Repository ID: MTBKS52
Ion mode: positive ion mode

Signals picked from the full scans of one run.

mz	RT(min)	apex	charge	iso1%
565.544	16.87	3.7e1	-	-
445.316	16.87	3.2e1	-	-
613.542	16.87	2.4e1	-	-
415.291	16.87	2.4e1	-	-
544.486	16.87	2.3e1	-	-
797.603	16.87	1.5e1	-	-
706.697	16.88	3.0e1	-	-
535.489	16.88	2.6e1	-	-
546.491	16.88	2.1e1	-	-
519.466	16.88	1.6e1	-	-
550.176	16.88	1.2e1	-	-
633.611	16.89	4.7e1	-	-
182.196	16.89	4.3e1	-	-
217.107	16.89	3.7e1	-	-
563.530	16.89	3.1e1	-	-
569.583	16.89	2.6e1	-	-
675.518	16.89	1.6e1	-	-
505.450	16.89	1.4e1	-	-
619.596	16.90	4.6e1	-	-
603.560	16.90	4.3e1	-	-
612.547	16.90	2.3e1	-	-
763.521	16.90	2.1e1	-	-
531.476	16.90	1.7e1	-	-
531.401	16.90	1.7e1	-	-
501.386	16.90	1.3e1	-	-
540.544	16.90	3.8e1	-	-
553.541	16.90	3.7e1	-	-
548.523	16.90	3.5e1	-	-
639.667	16.90	2.3e1	-	-
733.715	16.90	2.1e1	-	-
507.463	16.90	1.9e1	-	-
649.632	16.91	5.4e1	-	-
621.596	16.91	5.1e1	-	-
646.624	16.91	5.1e1	-	-
702.682	16.91	4.2e1	1	61
536.521	16.91	4.0e1	-	-
656.607	16.91	3.9e1	-	-
524.516	16.91	3.8e1	-	-
589.547	16.91	3.6e1	-	-
273.172	16.91	2.1e1	-	-
